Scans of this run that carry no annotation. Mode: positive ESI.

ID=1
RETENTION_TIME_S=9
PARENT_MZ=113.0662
mass/charge	relative abundance
113.065	999
85.065	122
84.997	122
84.081	122
71.062	122
70.071	122
69.034	244
58.066	122
57.076	122
56.972	122
56.059	122
56.054	122
$$$$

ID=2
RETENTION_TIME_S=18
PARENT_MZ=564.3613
mass/charge	relative abundance
564.367	999
564.357	744
562.596	42
562.485	42
555.830	42
547.335	213
547.325	85
520.891	85
309.190	85
$$$$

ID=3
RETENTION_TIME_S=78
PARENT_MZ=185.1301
mass/charge	relative abundance
185.129	999
167.108	392
143.989	392
143.078	392
126.091	608
84.081	608
73.051	196
$$$$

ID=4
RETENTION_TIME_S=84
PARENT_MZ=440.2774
mass/charge	relative abundance
440.278	999
431.872	49
426.440	49
423.344	49
423.231	98
422.252	98
311.114	98
59.053	49
$$$$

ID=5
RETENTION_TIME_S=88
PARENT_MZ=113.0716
mass/charge	relative abundance
113.072	999
103.005	500
98.086	500
96.080	500
95.127	500
85.065	500
85.001	500
84.085	500
70.067	500
69.043	999
69.034	999
67.059	500
57.078	500
56.050	500
$$$$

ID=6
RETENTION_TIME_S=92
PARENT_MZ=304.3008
mass/charge	relative abundance
287.226	673
287.152	782
287.143	565
199.171	999
199.165	782
113.063	999
113.056	434
111.117	565
$$$$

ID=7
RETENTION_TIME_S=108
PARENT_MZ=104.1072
mass/charge	relative abundance
104.109	525
104.106	999
86.092	51
85.988	51
72.081	51
62.051	51
62.047	51
61.085	51
61.049	51
60.090	160
60.085	103
60.079	51
59.984	51
58.069	51
$$$$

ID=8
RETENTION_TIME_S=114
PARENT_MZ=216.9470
mass/charge	relative abundance
216.946	313
199.176	123
173.083	123
158.016	564
158.013	754
158.009	999
158.004	313
98.977	374
98.972	190
89.059	123
$$$$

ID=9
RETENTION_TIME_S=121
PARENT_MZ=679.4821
mass/charge	relative abundance
679.483	999
679.472	852
677.356	49
662.462	49
658.007	49
85.103	49
$$$$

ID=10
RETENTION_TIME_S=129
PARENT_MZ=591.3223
mass/charge	relative abundance
591.318	999
568.324	402
546.783	98
538.270	98
532.242	196
488.863	98
381.322	98
277.215	98
237.195	98
82.992	98
$$$$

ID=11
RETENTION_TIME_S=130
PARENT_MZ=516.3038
mass/charge	relative abundance
516.304	999
516.298	686
457.238	60
457.220	30
456.948	30
456.866	30
456.449	30
431.196	30
383.348	30
104.106	60
$$$$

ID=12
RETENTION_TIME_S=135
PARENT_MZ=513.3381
mass/charge	relative abundance
513.340	999
513.333	697
455.799	27
454.813	27
453.208	27
453.169	27
453.052	27
451.784	27
451.709	27
411.174	27
409.214	27
327.201	53
262.906	27
185.070	27
105.110	27
104.109	27
$$$$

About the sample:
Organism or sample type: Homo sapiens
Preparation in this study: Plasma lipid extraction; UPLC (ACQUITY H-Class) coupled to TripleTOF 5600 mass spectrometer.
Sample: material: plasma
Project: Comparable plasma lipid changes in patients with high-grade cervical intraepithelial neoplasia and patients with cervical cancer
